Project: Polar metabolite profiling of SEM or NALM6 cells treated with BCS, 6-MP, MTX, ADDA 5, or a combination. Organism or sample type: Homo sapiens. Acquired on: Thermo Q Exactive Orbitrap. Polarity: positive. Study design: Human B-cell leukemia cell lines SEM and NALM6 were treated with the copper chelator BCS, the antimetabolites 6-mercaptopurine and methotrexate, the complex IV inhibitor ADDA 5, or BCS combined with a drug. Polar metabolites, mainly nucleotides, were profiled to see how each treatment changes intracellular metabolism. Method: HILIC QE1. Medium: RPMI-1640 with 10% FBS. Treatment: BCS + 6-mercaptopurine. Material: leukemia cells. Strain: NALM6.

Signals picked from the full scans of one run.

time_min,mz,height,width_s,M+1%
2.14,286.201,2.2e5,8,-
2.14,396.199,1.8e5,16,-
2.17,251.102,9.5e5,11,-
2.17,111.091,8.0e5,32,-
2.17,309.126,7.6e5,8,-
2.17,435.042,7.1e5,11,-
2.17,420.331,6.4e5,34,-
2.17,494.324,6.4e5,11,-
2.17,209.153,5.9e5,11,-
2.17,269.138,5.7e5,8,-
2.17,364.150,5.5e5,8,-
2.17,126.102,5.2e5,27,-
2.17,559.059,4.2e5,10,-
2.17,318.054,3.6e5,10,-
2.17,394.106,3.5e5,8,-
2.17,193.158,3.4e5,21,-
2.17,181.158,3.2e5,8,-
2.17,392.028,3.1e5,6,-
2.17,227.164,2.9e5,6,-
2.17,626.154,2.8e5,6,-
2.17,121.101,2.8e5,6,-
2.17,517.120,2.7e5,10,-
2.17,211.169,2.7e5,10,-
2.17,238.089,2.4e5,35,-
2.20,295.211,8.0e5,6,-
2.20,192.138,5.6e5,10,-
2.20,112.087,5.1e5,26,-
2.20,122.071,4.3e5,22,-
2.20,184.169,3.2e5,8,-
2.22,167.106,3.0e5,6,-
2.25,445.052,9.6e5,8,-
2.25,331.139,9.1e5,8,-
2.25,584.108,8.0e5,10,-
2.25,216.195,7.1e5,6,-
2.25,403.070,6.3e5,8,-
2.25,242.174,6.2e5,11,-
2.25,364.059,6.2e5,8,-
2.25,334.139,6.1e5,8,-
2.25,327.145,6.0e5,6,-
2.25,476.306,5.9e5,6,-
2.25,325.048,5.8e5,8,-
2.25,536.096,4.9e5,10,-
2.25,223.107,4.9e5,8,-
2.25,214.180,4.8e5,14,-
2.25,310.110,4.6e5,27,-
2.25,302.196,4.5e5,11,-
2.25,308.233,4.2e5,6,-
2.25,333.118,4.1e5,6,-
2.25,520.335,4.0e5,10,-
2.25,253.118,3.8e5,6,-
2.25,314.160,3.6e5,6,-
2.25,297.134,3.6e5,69,-
2.25,294.115,3.4e5,55,-
2.25,287.232,3.4e5,8,-
2.25,170.044,3.0e5,8,-
2.25,228.159,2.3e5,8,-
2.25,343.140,1.9e5,10,-
2.28,252.097,9.7e5,11,-
2.28,419.119,8.3e5,5,-
2.28,506.086,8.0e5,6,-
2.28,259.118,7.9e5,6,-
2.28,435.150,7.4e5,8,-
2.28,327.201,7.0e5,5,-
2.28,245.103,5.8e5,6,-
2.28,243.099,5.8e5,10,-
2.28,445.172,5.6e5,6,-
2.28,219.056,5.3e5,8,-
2.28,193.143,5.3e5,10,-
2.28,482.062,4.2e5,6,-
2.28,315.144,4.2e5,8,-
2.28,239.139,3.3e5,8,-
2.28,159.065,3.3e5,10,-
2.28,239.164,3.0e5,22,-
2.28,303.144,2.8e5,8,-
2.28,159.113,2.6e5,24,-
2.28,183.101,2.0e5,6,-
2.30,124.094,3.7e5,16,-
2.33,251.175,1.5e5,10,-
2.36,111.066,7.5e5,11,-
2.36,114.066,6.5e5,13,-
2.36,307.187,4.7e5,13,-
2.36,150.078,4.1e5,22,-
2.36,328.077,3.1e5,10,-
2.36,180.102,2.7e5,10,-
2.36,126.066,1.7e5,14,-
2.38,298.103,6.1e5,16,-
2.38,139.074,5.1e5,10,-
2.38,124.123,4.9e5,11,-
2.38,196.119,3.4e5,10,-
2.38,369.351,3.3e5,34,-
2.38,256.069,2.3e5,10,-
2.38,166.108,2.0e5,10,-
2.38,271.056,1.5e5,8,-
2.41,255.061,7.6e5,19,-
2.41,304.129,3.3e5,18,-
2.41,295.053,3.1e5,10,-
2.41,314.098,2.1e5,13,-
2.41,196.084,2.0e5,8,-
2.41,134.079,2.0e5,14,-
2.41,102.091,1.9e5,6,-
2.41,117.102,1.5e5,8,-
2.41,152.034,1.4e5,6,-
2.44,273.071,9.4e5,16,-
2.44,311.048,7.7e5,14,-
2.44,239.078,6.5e5,14,-
2.44,256.175,6.3e5,18,-
2.44,231.124,6.2e5,21,-
2.44,296.087,5.1e5,13,-
2.44,493.119,3.4e5,13,-
2.44,383.156,2.3e5,10,-
2.44,262.082,1.5e5,11,-
2.46,404.075,7.8e5,13,-
2.46,280.092,5.0e5,21,-
2.46,369.038,2.8e5,18,-
2.46,277.043,2.3e5,14,-
2.46,116.070,1.6e5,10,-
2.46,319.102,1.4e5,13,-
2.49,239.056,8.8e5,14,-
2.49,220.071,7.2e5,16,-
2.49,309.108,6.2e5,16,-
2.49,193.060,5.5e5,46,-
2.49,211.045,5.3e5,22,-
2.49,315.010,5.2e5,14,-
2.49,174.149,3.8e5,16,-
2.49,260.102,3.7e5,16,-
2.49,555.110,3.5e5,19,-
2.49,192.113,2.2e5,18,-
2.52,247.118,9.6e5,16,-
2.52,240.063,9.5e5,19,-
2.52,283.030,9.0e5,21,-
2.52,261.087,7.5e5,18,-
2.52,212.149,6.2e5,13,-
2.52,290.113,6.0e5,13,-
2.52,196.096,5.9e5,13,-
2.52,233.092,5.7e5,22,-
2.52,395.054,5.5e5,13,-
2.52,167.071,5.0e5,13,-
2.52,351.082,4.8e5,19,-
2.52,147.055,4.4e5,21,-
2.52,321.119,4.2e5,16,-
2.52,261.048,3.7e5,27,-
2.52,282.108,3.6e5,21,-
2.52,219.087,3.5e5,6,-
2.52,208.016,3.2e5,10,-
2.52,376.059,2.8e5,19,-
2.52,200.055,2.6e5,10,-
2.52,387.129,2.4e5,22,-
2.52,631.079,2.2e5,22,-
2.52,158.096,1.9e5,16,-
2.52,355.172,1.8e5,16,-
2.52,380.145,1.7e5,18,-
2.54,404.031,8.9e5,13,-
2.54,239.102,6.0e5,42,-
2.54,366.066,4.5e5,16,-
2.54,289.129,3.3e5,21,-
2.54,364.113,3.2e5,10,-
2.54,813.682,3.2e5,21,-
2.57,179.081,7.9e5,34,-
2.57,222.087,7.5e5,10,-
2.57,836.614,6.6e5,24,-
2.57,264.097,6.3e5,16,-
2.57,249.087,6.3e5,19,-
2.57,294.108,5.6e5,38,-
2.57,311.087,5.4e5,10,-
2.57,191.081,4.8e5,21,-
2.57,277.081,4.7e5,19,-
2.57,119.060,3.9e5,22,-
2.57,506.086,3.8e5,21,-
2.57,235.107,3.7e5,13,-
2.57,192.076,3.6e5,42,-
2.57,351.129,3.1e5,34,-
2.57,394.070,3.1e5,18,-
2.57,295.140,3.0e5,37,-
2.57,270.108,2.9e5,10,-
2.57,163.050,2.9e5,113,-
2.57,306.108,2.8e5,19,-
2.57,330.336,2.7e5,14,-
2.57,343.077,2.6e5,14,-
2.57,292.129,2.5e5,21,-
2.57,140.034,2.5e5,34,-
2.57,350.134,2.5e5,16,-
2.57,818.602,2.5e5,14,-
2.57,177.112,2.4e5,13,-
2.57,108.068,2.2e5,11,-
2.57,285.071,2.1e5,8,-
2.57,167.067,2.0e5,14,-
2.57,142.122,1.7e5,26,-
2.57,193.158,1.7e5,8,-
2.60,238.118,8.6e5,18,-
2.60,220.108,8.2e5,16,-
2.60,211.107,7.8e5,16,-
2.60,408.139,7.8e5,10,-
2.60,221.092,7.7e5,18,-
2.60,333.155,7.4e5,14,-
2.60,393.069,7.0e5,10,-
2.60,478.091,6.9e5,22,-
2.60,181.097,6.9e5,10,-
2.60,171.112,6.6e5,53,-
2.60,156.065,6.1e5,8,-
2.60,349.150,5.5e5,13,-
